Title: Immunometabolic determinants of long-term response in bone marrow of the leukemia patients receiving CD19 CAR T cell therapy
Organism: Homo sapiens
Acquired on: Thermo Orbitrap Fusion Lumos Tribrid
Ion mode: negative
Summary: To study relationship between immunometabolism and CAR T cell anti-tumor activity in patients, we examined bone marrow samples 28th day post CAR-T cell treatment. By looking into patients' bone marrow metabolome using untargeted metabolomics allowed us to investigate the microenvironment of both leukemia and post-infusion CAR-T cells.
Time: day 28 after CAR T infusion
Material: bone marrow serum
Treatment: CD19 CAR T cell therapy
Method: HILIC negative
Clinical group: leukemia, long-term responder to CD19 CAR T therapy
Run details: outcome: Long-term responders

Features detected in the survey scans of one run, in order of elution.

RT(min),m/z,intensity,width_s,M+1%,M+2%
8.57,186.038,8.0e5,4,7,-
8.57,189.013,1.4e5,4,-,-
8.57,268.041,1.2e5,4,-,-
8.58,640.335,2.4e5,3,34,-
8.58,355.978,1.7e5,4,17,-
8.58,337.968,1.2e5,4,-,-
8.58,161.994,1.0e5,4,-,-
8.58,662.317,7.7e4,2,-,-
8.58,350.045,7.6e4,4,-,-
8.58,148.061,7.7e4,3,-,-
8.60,258.071,6.6e5,4,9,-
8.61,284.099,1.8e5,7,17,-
8.61,381.101,9.6e4,4,-,-
8.62,215.033,1.2e6,3,7,33
8.62,213.049,1.2e6,4,7,-
8.62,299.097,9.7e5,4,10,-
8.62,114.020,6.5e5,4,5,-
8.62,305.012,5.5e5,4,11,9
8.62,174.041,5.0e5,3,6,-
8.62,311.110,3.5e5,3,-,-
8.62,95.025,2.1e5,5,-,-
8.62,367.085,1.9e5,3,-,-
8.62,439.118,1.6e5,3,-,-
8.62,453.133,1.2e5,3,-,-
8.62,377.056,8.9e4,4,-,-
8.62,300.006,8.4e4,3,-,-
8.62,251.005,8.3e4,4,-,-
8.62,325.125,8.0e4,4,-,-
8.62,132.043,7.8e4,4,-,-
8.63,295.052,1.9e5,5,-,-
8.63,382.989,1.2e5,4,15,-
8.63,189.005,1.1e5,4,-,-
8.63,216.024,9.8e4,5,-,-
8.63,246.987,8.3e4,4,-,-
8.63,364.978,7.5e4,5,-,-
8.63,161.057,7.1e4,4,-,-
8.64,473.163,1.5e5,4,24,-
8.64,188.056,1.4e5,3,-,-
8.65,308.099,2.1e5,4,-,-
8.65,377.086,1.9e5,4,-,-
8.66,167.997,3.4e5,3,-,-
8.66,329.108,2.5e5,3,-,-
8.66,259.013,8.4e4,3,-,-
8.66,343.124,7.0e4,3,-,-
8.66,257.076,2.1e5,3,-,-
8.66,349.038,1.1e5,3,-,-
8.67,214.049,8.9e5,3,6,-
8.67,328.124,4.8e5,3,10,-
8.67,165.040,1.6e5,14,-,-
8.67,372.150,1.4e5,2,-,-
8.68,256.092,1.2e6,3,9,-
8.68,371.166,6.8e5,2,11,-
8.68,338.095,2.6e5,3,-,-
8.68,342.140,2.5e5,3,11,-
8.68,348.054,2.2e5,3,-,-
8.68,349.184,1.9e5,2,-,-
8.68,319.663,1.1e5,4,-,-
8.68,232.047,1.0e5,3,-,-
8.68,420.098,1.0e5,3,-,-
8.68,227.115,1.0e5,3,-,-
8.68,301.113,8.7e4,3,-,-
8.68,453.169,8.6e4,2,-,-
8.69,351.644,1.3e6,3,35,-
8.69,147.030,1.6e5,6,-,-
8.69,362.635,1.2e5,2,40,-
8.69,227.104,8.6e4,16,-,-
8.69,162.077,8.4e4,3,-,-
8.71,252.979,7.2e4,11,-,-
8.73,245.114,1.2e5,3,-,-
8.73,267.096,8.4e4,2,-,-
8.73,288.947,7.5e4,14,-,-
8.74,256.961,3.3e5,10,-,-
8.74,336.964,8.4e4,8,-,-
8.74,210.969,7.5e4,22,-,-
8.74,223.020,2.3e5,19,8,-
8.74,115.004,1.9e5,3,-,-
8.74,194.906,1.5e5,18,-,-
8.74,358.946,1.3e5,8,-,-
8.74,146.966,9.9e4,7,-,-
8.74,236.953,7.0e4,10,-,-
8.74,290.942,7.0e4,9,-,-
8.75,205.083,2.9e5,3,-,-
8.75,96.976,2.6e5,26,-,-
8.75,305.023,2.2e5,9,10,-
8.75,141.020,1.4e5,26,-,-
8.75,309.109,7.1e4,3,-,-
8.76,208.935,6.3e5,15,-,-
8.76,154.947,5.6e5,11,-,-
8.76,196.994,5.1e5,11,-,-
8.76,142.020,3.3e5,26,-,-
8.76,314.928,2.4e5,7,18,24
8.76,174.954,2.4e5,11,-,-
8.76,233.924,2.2e5,11,11,13
8.76,173.957,2.1e5,12,16,8
8.76,234.921,1.9e5,11,-,-
8.76,336.910,1.1e5,7,-,-
8.77,234.976,5.9e5,23,-,-
8.77,254.982,4.1e5,3,7,-
8.77,292.892,3.9e5,11,-,-
8.77,286.912,3.4e5,11,-,-
